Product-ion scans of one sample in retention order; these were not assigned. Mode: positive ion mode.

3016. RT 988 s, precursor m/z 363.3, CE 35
180.3,2
219.2,1
247.1,37
275.3,12
303.2,100
304.1,2

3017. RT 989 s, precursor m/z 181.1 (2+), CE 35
58.0,39
59.0,74
60.0,82
61.1,21
123.6,3
151.0,6
151.7,8
201.3,9
202.2,14
203.3,15
204.2,3
211.4,3
216.2,18
217.2,66
218.2,76
219.2,25
245.3,7
246.2,4
286.3,26
287.3,87
288.2,100
289.3,31
290.3,4
300.3,14
301.2,56
302.2,83
303.3,39
304.3,12

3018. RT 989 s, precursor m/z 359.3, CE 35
244.2,38
272.2,12
300.2,100

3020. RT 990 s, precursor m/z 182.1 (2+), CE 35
58.0,17
59.0,69
60.1,79
61.1,28
152.3,4
163.1,4
201.1,4
202.2,6
203.1,23
204.3,4
216.3,5
217.3,24
218.2,30
219.3,80
220.3,12
247.2,5
286.2,11
287.3,29
288.4,47
289.2,100
290.4,15
291.3,6
300.4,5
301.3,16
302.3,22
303.3,63
304.3,41
305.4,14

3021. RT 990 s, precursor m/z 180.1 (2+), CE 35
58.0,39
59.0,58
60.0,21
61.0,2
72.2,4
120.1,1
130.0,1
141.5,1
150.7,7
201.1,14
202.2,8
203.2,2
210.3,3
211.1,1
216.2,66
217.2,20
218.4,3
244.3,4
245.2,2
286.2,100
287.3,35
288.3,4
289.4,3
300.3,48
301.2,47
302.2,17
303.3,1

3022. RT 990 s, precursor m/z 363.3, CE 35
180.3,3
246.3,2
247.2,37
275.2,11
303.2,100
304.2,2

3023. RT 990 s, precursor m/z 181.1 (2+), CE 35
58.0,41
59.0,83
60.0,75
61.1,25
72.1,3
151.4,6
163.2,5
201.2,11
202.2,19
203.2,9
204.2,5
212.2,4
216.2,21
217.2,55
218.2,67
219.2,19
244.3,4
245.3,3
246.2,6
286.2,24
287.2,99
288.2,100
289.2,31
300.3,14
301.4,59
302.2,67
303.2,55
304.2,10

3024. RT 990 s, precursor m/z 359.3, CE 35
182.5,1
216.3,1
244.2,36
272.3,13
300.2,100
341.2,1

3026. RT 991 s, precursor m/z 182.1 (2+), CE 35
58.0,17
59.0,66
60.0,79
61.0,26
73.2,4
142.0,9
152.2,4
202.2,8
203.2,18
204.3,7
216.2,9
217.2,24
218.2,27
219.2,76
220.2,14
247.2,4
286.1,8
287.2,33
288.4,50
289.3,100
290.2,19
291.3,4
300.6,5
301.4,12
302.2,23
303.2,66
304.3,46
305.2,11

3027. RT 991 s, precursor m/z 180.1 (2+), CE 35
58.0,42
59.0,58
60.1,28
61.1,3
72.1,2
91.2,2
119.9,1
122.8,2
128.2,1
129.7,2
150.6,2
201.2,15
202.1,14
210.2,4
211.2,1
216.2,85
217.3,20
218.3,3
229.2,1
244.3,6
245.2,2
286.2,100
287.2,38
288.2,2
300.3,58
301.2,54
302.3,18
303.4,1

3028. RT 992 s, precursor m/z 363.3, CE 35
180.3,2
219.2,1
246.4,4
247.2,35
275.2,11
303.1,100
304.2,2

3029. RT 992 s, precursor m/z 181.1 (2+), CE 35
58.0,37
59.1,100
60.0,86
61.0,20
151.3,7
163.2,9
172.0,4
201.1,11
202.3,21
203.2,18
204.2,3
212.2,4
216.1,17
217.2,78
218.2,79
219.2,19
245.3,7
246.2,6
286.2,24
287.3,99
288.3,98
289.2,39
290.3,5
300.3,8
301.2,48
302.3,81
303.1,55
304.4,13

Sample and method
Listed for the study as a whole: Physcomitrium patens, blank sample
Acquired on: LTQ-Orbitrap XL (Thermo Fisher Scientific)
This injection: treatment: 15N treatment; strain: Gransden; tissue: gametophore; organism: Physcomitrium patens
Study: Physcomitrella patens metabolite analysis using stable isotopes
